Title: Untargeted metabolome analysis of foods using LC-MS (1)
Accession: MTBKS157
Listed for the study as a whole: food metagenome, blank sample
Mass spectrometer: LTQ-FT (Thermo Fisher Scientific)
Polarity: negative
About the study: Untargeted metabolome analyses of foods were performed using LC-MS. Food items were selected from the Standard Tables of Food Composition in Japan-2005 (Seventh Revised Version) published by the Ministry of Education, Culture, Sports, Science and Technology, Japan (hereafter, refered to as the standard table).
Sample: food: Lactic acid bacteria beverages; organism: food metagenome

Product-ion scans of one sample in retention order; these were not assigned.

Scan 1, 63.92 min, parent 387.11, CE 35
high	341.26
mid	369.17
low	325.33 351.29 353.26 356.96 368.17 370.15

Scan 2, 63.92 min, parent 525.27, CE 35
high	317.25
mid	479.00
low	429.07 479.86 481.31 487.41 489.15 507.16 515.80

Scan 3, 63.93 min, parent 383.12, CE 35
high	323.06 341.14
mid	365.16
low	263.09 293.13 337.08 339.45 342.11 355.21 364.39

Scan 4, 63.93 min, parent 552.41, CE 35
high	456.22 480.31 505.92 514.08 516.14 533.92
mid	203.90 221.85 312.04 508.26

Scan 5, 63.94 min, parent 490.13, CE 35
high	454.26
mid	443.61
low	245.38 376.36 399.41 426.14 444.39 445.02 452.39 472.14

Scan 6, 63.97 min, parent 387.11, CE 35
high	341.20
low	343.22 351.12 367.41 368.52 369.25

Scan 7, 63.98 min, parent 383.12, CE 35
high	323.17 341.21
mid	293.20 337.16 339.29 365.30
low	240.00 321.34 354.83 364.26

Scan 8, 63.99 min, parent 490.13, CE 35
high	454.29
low	223.96 238.85 265.04 327.98 443.01 443.83 445.55 452.32 472.08

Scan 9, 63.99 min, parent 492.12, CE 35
high	454.22 456.22
mid	455.40
low	402.06 406.97 445.39 448.60 450.27 463.58 474.19

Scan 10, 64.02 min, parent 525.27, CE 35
high	317.30
mid	479.16
low	281.43 435.07 481.06 481.97 495.12 507.01

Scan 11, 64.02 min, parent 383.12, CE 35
high	323.11 341.18
mid	337.23 345.24 364.93
low	263.14 293.21 339.23 348.02 373.55

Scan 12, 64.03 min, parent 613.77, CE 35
high	540.96 543.46 555.25 557.01 567.02 569.80 577.32 595.88
mid	450.50 575.45

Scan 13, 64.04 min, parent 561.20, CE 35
high	432.05 515.31
mid	367.48 449.52 490.12 500.96 523.40 525.25 531.00 543.63

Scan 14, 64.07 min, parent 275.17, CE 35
high	257.24
low	259.33

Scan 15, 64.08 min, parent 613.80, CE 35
high	491.38 521.98 595.00 595.92
mid	371.98 445.22 466.51 553.94 570.50 578.27

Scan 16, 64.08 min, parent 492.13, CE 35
high	454.31 456.35
mid	473.47
low	277.03 382.43 445.28 446.50 448.52 455.58 475.18

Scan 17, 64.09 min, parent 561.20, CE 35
high	261.02 457.22 465.36 489.39 505.67 514.60 543.42
mid	381.30 473.38 517.07

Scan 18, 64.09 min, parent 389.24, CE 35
high	343.15 353.28 371.14
mid	261.40 289.25 300.88 307.00 346.16 372.12 373.24

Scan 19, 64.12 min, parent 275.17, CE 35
high	257.27
low	259.11

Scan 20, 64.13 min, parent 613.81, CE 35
high	309.30 518.19 567.46 596.10 611.77
mid	234.81 341.09 542.01 543.13 545.40

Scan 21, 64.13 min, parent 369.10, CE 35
high	323.14 351.17
mid	325.16
low	161.10 175.05 256.99 275.41 281.23 333.12 353.38

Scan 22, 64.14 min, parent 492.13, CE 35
high	456.25
mid	446.00 448.40 454.28 455.38 474.27
low	232.97 445.33 447.30 473.46

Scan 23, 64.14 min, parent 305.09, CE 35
high	286.22 287.02
mid	209.01 215.07 258.98 261.21 269.11 277.28
low	225.10 287.90

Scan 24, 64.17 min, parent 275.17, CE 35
high	257.25
low	259.26

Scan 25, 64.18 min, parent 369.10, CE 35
high	323.21
mid	350.28 351.31
low	277.07 307.53 309.15 325.08 327.47 333.37 339.28

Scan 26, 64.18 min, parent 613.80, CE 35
high	372.63 379.46 567.87 570.41 576.51 577.91 595.27 596.16 597.57
mid	566.80

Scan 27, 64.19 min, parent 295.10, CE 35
high	161.10 168.97 277.00
mid	127.06 142.78 203.07 249.01 251.30 278.05 279.17

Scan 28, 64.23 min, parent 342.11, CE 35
high	179.02 323.41 325.31
mid	118.90 160.97 180.01 183.10 298.19 305.27 306.10

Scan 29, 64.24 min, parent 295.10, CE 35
high	251.16 277.13
mid	113.00 161.07 162.72 233.23 236.94 249.18 250.11 259.06

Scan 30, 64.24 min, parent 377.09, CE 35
high	341.24
mid	160.98 331.04 333.09 358.52 359.23
low	292.36 304.00 304.96 339.21

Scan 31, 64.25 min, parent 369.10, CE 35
high	323.09 351.44
low	269.07 283.27 325.35 333.14 339.12 340.97 350.45 353.28

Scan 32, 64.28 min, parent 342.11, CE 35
high	323.20
mid	114.06 161.82 178.96 179.95 297.52 299.04 309.14 324.31 325.30

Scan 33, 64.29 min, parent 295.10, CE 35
high	161.12 251.19 277.08
mid	112.98 142.90 193.17 207.17 235.08 239.38 249.11

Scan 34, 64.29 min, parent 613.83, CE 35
high	198.17 388.56 472.94 552.95 553.72 567.96 578.25 590.18 595.22 596.65

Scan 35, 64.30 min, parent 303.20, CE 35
high	285.20
low	213.02 213.97 241.16 259.20 260.98 267.16 267.80 287.23

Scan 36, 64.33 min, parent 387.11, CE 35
high	341.14
mid	369.18
low	325.17 342.67 351.31

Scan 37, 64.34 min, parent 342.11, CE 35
high	323.35 324.39
mid	118.81 162.01 179.06 179.90 279.40 296.18 297.45 325.35

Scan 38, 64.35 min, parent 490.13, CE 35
high	454.25
low	248.38 401.96 437.02 443.37 444.12 446.10 452.32 455.45 473.02

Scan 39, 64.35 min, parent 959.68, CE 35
high	728.00 931.99
mid	710.16 937.15

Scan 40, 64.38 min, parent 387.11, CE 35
high	341.18
mid	369.34
low	287.33 297.31 344.92 351.14 368.36

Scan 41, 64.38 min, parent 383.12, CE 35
high	323.12 341.13
mid	293.14 364.96
low	202.96 229.17 337.05 339.21 347.72 363.56

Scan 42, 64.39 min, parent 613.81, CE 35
high	567.71 595.67
mid	366.14 369.44 414.37 499.51 525.39 569.87 578.56 594.98

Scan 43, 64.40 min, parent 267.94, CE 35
high	177.82
mid	207.80 221.97 223.25 237.90 249.17 250.00
low	183.06 231.96 239.21

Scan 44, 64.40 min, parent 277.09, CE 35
high	258.23 259.13
mid	112.88 151.08 216.88 233.04
low	138.97 168.93 186.98 231.11

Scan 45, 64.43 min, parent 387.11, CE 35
high	341.15
mid	369.33
low	324.08 345.11 351.30 368.44

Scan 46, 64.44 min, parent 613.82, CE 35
high	569.67 578.52 595.98 596.75
mid	270.06 567.44 568.10 577.42 594.49 605.10

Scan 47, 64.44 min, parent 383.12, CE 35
high	323.20 341.20
mid	364.67
low	221.17 293.09 298.95 337.01 347.06 354.77 365.30

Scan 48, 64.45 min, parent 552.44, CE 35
high	456.28 516.20 533.87 535.02
mid	314.29 469.11 508.14 514.22 528.71 530.28

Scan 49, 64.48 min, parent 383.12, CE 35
high	323.13 341.27
mid	365.33
low	293.14 321.19 337.14 338.05 339.38 347.22 354.59

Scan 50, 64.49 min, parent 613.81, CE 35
high	569.07 577.35 578.09 595.29
mid	345.25 382.46 497.13 515.47 528.72 566.95

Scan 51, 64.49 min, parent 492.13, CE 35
high	456.15
mid	445.53 454.33
low	343.39 396.16 398.20 404.06 414.37 432.26 474.11

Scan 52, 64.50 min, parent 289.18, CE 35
high	271.20
low	245.18 252.86 273.22

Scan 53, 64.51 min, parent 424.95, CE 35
high	364.94 379.10 383.09 386.23 388.14 389.01 407.45
mid	335.12 350.95 406.26

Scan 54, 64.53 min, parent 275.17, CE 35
high	257.18

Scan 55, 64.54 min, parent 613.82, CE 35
high	330.90 498.06 517.48 542.90 557.86 577.33 578.15 595.55 604.73
mid	389.00

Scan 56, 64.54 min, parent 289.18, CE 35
high	271.15
low	245.00 253.18 273.26

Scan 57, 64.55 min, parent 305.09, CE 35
high	286.32 287.22
mid	209.10 225.26 259.00 262.92 269.01
low	125.17 210.95 214.86

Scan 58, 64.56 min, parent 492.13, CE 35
high	456.31
mid	445.48 454.27 473.68
low	401.67 403.33 430.27 443.31 446.51 455.27

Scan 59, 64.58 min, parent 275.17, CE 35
high	257.21
low	259.23

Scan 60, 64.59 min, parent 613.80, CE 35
high	470.73 518.61 542.98 545.82 551.20 568.36 577.93 590.47 595.20 596.16

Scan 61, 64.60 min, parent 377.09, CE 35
high	341.15
mid	215.16 358.60 359.33
low	161.05 319.40 322.12 323.21 331.29 360.21

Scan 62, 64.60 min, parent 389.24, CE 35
high	343.19 371.23
mid	293.08 345.33 353.32 372.27 373.38
low	274.95 317.11 360.78

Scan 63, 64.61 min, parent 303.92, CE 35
high	285.25
mid	268.03 286.36
low	213.02 214.00 249.74 259.19 273.69

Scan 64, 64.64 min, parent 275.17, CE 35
high	257.26
low	259.24

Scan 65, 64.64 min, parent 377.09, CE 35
high	341.21
mid	331.06 359.29
low	179.17 193.26 215.24 220.98 235.04 317.12 325.49

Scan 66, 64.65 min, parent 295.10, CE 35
high	251.13 277.05
mid	100.86 112.98 142.85 161.04 235.26 248.98 259.21 267.56

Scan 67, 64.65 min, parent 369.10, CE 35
high	323.09 351.14
mid	333.42
low	199.33 305.08 307.67 325.25 332.41 341.28 346.80

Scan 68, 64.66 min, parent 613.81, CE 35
high	517.08 518.06 567.89 577.31 578.13 592.15 595.45
mid	534.64 554.49 569.13

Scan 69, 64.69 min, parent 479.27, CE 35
high	317.22
low	318.33 351.15 433.22 442.80 443.79 451.52 460.92

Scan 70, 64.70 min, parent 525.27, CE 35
high	479.41
low	417.08 457.32 481.45 488.91 507.29

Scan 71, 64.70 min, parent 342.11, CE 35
high	323.29
mid	112.98 114.04 160.93 178.98 179.98 297.39 305.88 324.37 325.29

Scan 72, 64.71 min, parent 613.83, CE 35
high	250.36 340.84 405.38 415.48 486.97 499.80 518.36 567.31 570.54 577.33

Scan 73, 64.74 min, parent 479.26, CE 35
high	317.24
low	318.24 433.05 443.04 461.73

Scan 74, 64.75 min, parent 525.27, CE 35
high	479.39

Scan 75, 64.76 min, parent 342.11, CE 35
high	323.25 324.33
mid	113.82 160.93 178.96 179.92 298.20 305.46 325.17 326.36

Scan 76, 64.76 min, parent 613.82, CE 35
high	413.59 457.87 542.05 567.29 571.24 577.15 580.38 581.37 593.75 596.33

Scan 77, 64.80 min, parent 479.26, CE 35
high	317.29
low	318.36

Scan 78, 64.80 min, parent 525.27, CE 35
high	479.43
low	507.11

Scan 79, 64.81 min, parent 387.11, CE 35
high	341.11
mid	369.21
low	175.05 342.87 350.73 351.52

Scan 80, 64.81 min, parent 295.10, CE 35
high	160.94 251.24 277.12
mid	114.99 126.97 142.82 204.99 248.95 259.19 259.84

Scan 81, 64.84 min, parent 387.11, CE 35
high	341.25
mid	369.21
low	351.38 371.35

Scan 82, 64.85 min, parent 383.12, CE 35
high	323.19 341.24
mid	337.01 365.21
low	142.84 292.94 321.05 339.25 347.17 364.48

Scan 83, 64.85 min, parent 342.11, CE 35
high	178.98 179.96 323.31 324.23
mid	113.95 144.07 160.92 297.29 306.06 325.22

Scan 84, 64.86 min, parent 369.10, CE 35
high	323.12
mid	341.16 351.25
low	233.20 309.35 312.10 325.17 332.80 333.42 350.14

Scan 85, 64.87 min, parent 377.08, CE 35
high	341.19
mid	331.12 333.25 359.30
low	215.15 319.45 336.17 356.98 358.58 375.23

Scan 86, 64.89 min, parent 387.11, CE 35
high	341.25
mid	369.41
low	161.04 343.26 351.24 368.80

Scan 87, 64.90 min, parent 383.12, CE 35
high	323.08 341.15
mid	293.11 364.66 365.34
low	315.16 321.00 337.27 339.36 347.23

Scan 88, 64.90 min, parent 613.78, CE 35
high	540.76 567.04 567.88 591.31 595.62
mid	430.10 473.15 482.02 552.49 555.70

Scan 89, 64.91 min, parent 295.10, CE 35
high	161.01 251.05 277.22
mid	113.08 114.91 143.05 217.07 234.95 249.25 279.10

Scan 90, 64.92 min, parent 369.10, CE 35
high	323.21
mid	351.26
low	279.24 283.42 297.00 309.15 324.39 325.22 339.10 350.28

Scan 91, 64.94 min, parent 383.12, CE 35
high	323.11 341.16
mid	293.11 337.01 364.44 365.24
low	321.32 329.24 339.39 347.20

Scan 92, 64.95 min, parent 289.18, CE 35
high	271.20
low	245.15 273.20

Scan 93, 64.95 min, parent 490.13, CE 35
high	454.20
mid	443.33
low	360.14 393.91 400.01 405.52 444.22 446.05 452.28 462.35

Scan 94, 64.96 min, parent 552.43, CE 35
high	456.15 516.01
mid	221.81 237.93 391.05 432.87 462.15 514.18 515.20 534.56

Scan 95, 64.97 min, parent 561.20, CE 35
high	515.09 543.36
mid	299.31 385.64 427.59 463.01 473.22 484.80 525.93 538.41

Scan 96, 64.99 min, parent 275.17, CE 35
high	257.17
low	259.22

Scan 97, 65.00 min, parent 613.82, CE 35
high	567.21
mid	280.25 341.62 482.16 508.64 554.30 568.14 570.03 584.18 590.47

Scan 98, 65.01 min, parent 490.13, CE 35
high	454.21
low	325.85 409.86 430.38 444.13 445.19 446.01 452.14 455.12 460.07

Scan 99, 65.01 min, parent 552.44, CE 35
high	456.41 515.98
mid	221.79 429.29 480.28 491.86 505.75 508.73 534.10 535.19

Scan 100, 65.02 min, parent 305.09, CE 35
high	225.15 286.38 287.18
mid	160.96 209.04 209.85 215.10 261.10 269.22
low	233.26
